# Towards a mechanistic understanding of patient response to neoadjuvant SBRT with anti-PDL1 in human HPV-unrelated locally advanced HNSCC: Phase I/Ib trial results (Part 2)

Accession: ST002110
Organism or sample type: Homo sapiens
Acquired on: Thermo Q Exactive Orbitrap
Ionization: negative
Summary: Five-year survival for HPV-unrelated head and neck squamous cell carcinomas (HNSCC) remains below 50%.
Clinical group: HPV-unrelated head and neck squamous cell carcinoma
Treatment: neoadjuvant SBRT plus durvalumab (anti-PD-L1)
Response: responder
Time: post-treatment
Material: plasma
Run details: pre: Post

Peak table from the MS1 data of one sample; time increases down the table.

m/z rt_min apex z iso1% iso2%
392.976 1.92 1.5e4 - - -
327.218 1.92 1.1e4 - - -
407.265 1.92 8.2e3 - - -
351.203 1.93 1.7e5 1 14 -
802.560 1.93 1.4e5 1 48 -
747.566 1.93 1.2e5 1 50 12
201.113 1.93 1.1e5 - - -
150.001 1.93 8.7e4 - - -
804.575 1.93 6.6e4 1 45 15
826.560 1.93 5.8e4 1 49 -
830.592 1.93 5.5e4 - - -
556.325 1.93 3.5e4 - - -
429.180 1.93 2.8e4 1 27 -
305.197 1.93 2.7e4 - - -
390.312 1.93 2.5e4 - - -
411.169 1.93 2.3e4 - - -
357.123 1.93 2.2e4 - - -
365.219 1.93 2.0e4 - - -
211.133 1.93 1.8e4 - - -
917.980 1.93 1.8e4 2 66 -
810.529 1.93 1.7e4 1 40 -
419.151 1.93 1.4e4 - - -
377.301 1.93 1.2e4 - - -
168.029 1.93 1.2e4 - - -
737.537 1.93 1.0e4 - - -
221.103 1.93 9.5e3 - - -
855.595 1.93 9.2e3 1 78 -
788.544 1.93 9.0e3 - - -
217.073 1.93 8.8e3 - - -
145.058 1.93 7.6e3 - - -
619.289 1.94 1.3e5 - - -
79.955 1.94 1.3e4 - - -
241.181 1.94 1.2e4 - - -
840.574 1.94 7.4e3 - - -
401.218 1.95 1.4e5 - - -
255.160 1.95 8.0e4 - - -
239.067 1.95 3.8e4 - - -
213.113 1.95 3.1e4 - - -
291.200 1.96 1.7e5 1 16 -
530.302 1.97 1.1e5 1 27 26
279.164 1.97 6.4e4 - - -
480.309 1.97 5.8e4 1 27 -
557.320 1.97 2.7e4 - - -
152.034 1.97 2.4e4 - - -
608.318 1.97 2.2e4 - - -
309.174 1.97 1.4e5 - - -
267.124 1.97 1.4e5 - - -
215.165 1.97 6.3e4 - - -
129.091 1.97 5.0e4 - - -
170.072 1.97 3.5e4 - - -
283.191 1.97 3.0e4 - - -
141.091 1.97 1.5e4 - - -
175.098 1.97 1.4e4 - - -
148.070 1.97 1.3e4 - - -
147.055 1.97 1.2e4 - - -
612.261 1.97 1.1e4 - - -
242.104 1.97 1.1e4 - - -
213.078 1.97 9.5e3 - - -
183.010 1.97 9.3e3 - - -
231.100 1.97 9.1e3 - - -
287.186 1.97 8.7e3 - - -
148.087 1.97 8.6e3 - - -
176.065 1.97 6.0e3 - - -
305.215 1.98 6.8e4 - - -
353.200 1.98 6.6e4 - - -
164.082 1.98 2.7e4 - - -
112.050 1.98 2.2e4 - - -
917.478 1.98 1.8e4 - - -
122.071 1.98 1.8e4 - - -
226.109 1.98 1.4e4 - - -
164.065 1.98 1.3e4 - - -
123.066 1.98 1.2e4 - - -
219.088 1.98 1.1e4 - - -
111.055 1.98 1.1e4 - - -
96.044 1.98 1.1e4 - - -
257.115 1.98 1.0e4 - - -
139.061 1.98 1.0e4 - - -
110.071 1.98 9.9e3 - - -
160.087 1.98 9.7e3 - - -
163.098 1.98 9.6e3 - - -
190.061 1.98 9.5e3 - - -
240.089 1.98 9.3e3 - - -
147.074 1.98 8.7e3 - - -
174.085 1.98 7.8e3 - - -
229.120 1.98 7.6e3 - - -
199.081 1.98 7.5e3 - - -
165.091 1.99 6.3e4 - - -
270.207 1.99 5.2e4 - - -
323.190 1.99 2.0e4 - - -
285.207 1.99 1.0e4 - - -
192.088 1.99 7.2e3 - - -
112.987 2.00 9.6e3 - - -
257.176 2.01 7.0e4 - - -
213.149 2.02 3.5e4 - - -
829.579 2.02 1.6e4 - - -
580.362 2.03 5.3e4 - - -
556.317 2.03 2.3e4 - - -
854.591 2.03 1.9e4 - - -
391.287 2.03 1.3e4 - - -
241.120 2.03 1.3e4 - - -
195.067 2.03 1.3e4 - - -
792.532 2.03 1.1e4 - - -
249.089 2.03 9.5e3 - - -
377.290 2.03 9.2e3 - - -
856.606 2.03 7.9e3 - - -
217.084 2.04 8.0e3 - - -
776.545 2.04 7.8e3 - - -
852.575 2.05 1.2e4 - - -
143.107 2.06 3.7e4 - - -
293.176 2.08 6.1e4 - - -
519.390 2.09 2.7e4 - - -
129.032 2.10 5.7e4 - - -
282.207 2.10 3.8e4 - - -
454.273 2.10 2.3e4 - - -
137.054 2.10 2.0e4 - - -
279.111 2.10 2.1e4 - - -
142.025 2.11 3.1e4 - - -
84.019 2.11 2.6e4 - - -
215.104 2.11 2.2e4 - - -
164.020 2.12 2.6e4 - - -
157.122 2.13 9.0e4 - - -
459.202 2.13 6.6e4 - - -
206.068 2.13 3.2e4 - - -
99.006 2.14 5.4e4 - - -
83.000 2.14 3.6e4 - - -
178.049 2.14 3.4e4 - - -
245.042 2.14 3.2e4 - - -
98.006 2.14 3.0e4 - - -
125.993 2.14 3.1e4 - - -
129.032 2.16 1.3e5 - - -
174.066 2.16 3.6e4 - - -
218.068 2.16 7.4e4 - - -
175.049 2.16 6.3e4 - - -
189.060 2.16 6.3e4 - - -
189.041 2.17 1.8e5 - - -
126.030 2.17 1.8e5 - - -
140.009 2.17 1.8e5 - - -
167.020 2.17 1.6e5 - - -
100.014 2.17 1.5e5 - - -
164.033 2.17 1.4e5 - - -
125.017 2.17 1.4e5 - - -
175.044 2.17 1.1e5 - - -
243.063 2.17 1.0e5 - - -
231.063 2.17 8.5e4 - - -
137.009 2.17 8.5e4 - - -
192.052 2.17 8.5e4 - - -
206.031 2.17 8.2e4 - - -
179.020 2.17 8.2e4 - - -
192.015 2.17 8.1e4 - - -
199.025 2.17 7.6e4 - - -
181.035 2.17 7.5e4 - - -
253.809 2.17 6.8e4 - - -
191.020 2.17 6.6e4 - - -
154.025 2.17 6.6e4 - - -
228.063 2.17 6.3e4 - - -
164.028 2.17 6.1e4 - - -
114.029 2.17 5.5e4 - - -
253.084 2.17 5.5e4 - - -
112.003 2.17 5.2e4 - - -
178.025 2.17 4.9e4 - - -
135.006 2.17 4.8e4 - - -
201.077 2.17 4.6e4 - - -
224.094 2.17 4.6e4 - - -
161.022 2.17 4.3e4 - - -
164.020 2.17 4.0e4 - - -
147.049 2.17 3.9e4 - - -
135.055 2.17 3.8e4 - - -
250.048 2.17 7.3e4 - - -
147.019 2.17 5.7e4 - - -
268.059 2.17 5.1e4 - - -
193.035 2.17 5.1e4 - - -
186.005 2.17 5.0e4 - - -
172.014 2.17 4.5e4 - - -
178.061 2.17 4.3e4 - - -
153.041 2.17 4.3e4 - - -
232.047 2.17 3.6e4 - - -
179.056 2.18 1.2e5 - - -
152.045 2.18 9.5e4 - - -
185.021 2.18 8.6e4 - - -
112.998 2.18 8.0e4 - - -
203.057 2.18 7.8e4 - - -
124.998 2.18 7.4e4 - - -
139.014 2.18 6.4e4 - - -
175.036 2.18 5.8e4 - - -
112.014 2.18 5.6e4 - - -
114.008 2.18 2.0e5 - - -
148.038 2.18 1.8e5 - - -
97.039 2.18 1.8e5 - - -
99.990 2.18 1.8e5 - - -
106.016 2.18 1.7e5 - - -
139.025 2.18 1.5e5 - - -
77.013 2.18 1.2e5 - - -
106.027 2.18 1.2e5 - - -
171.018 2.18 1.0e5 - - -
148.001 2.18 9.9e4 - - -
135.042 2.18 9.9e4 - - -
132.042 2.18 8.6e4 - - -
172.050 2.18 8.6e4 - - -
109.014 2.18 7.9e4 - - -
149.022 2.18 7.6e4 - - -
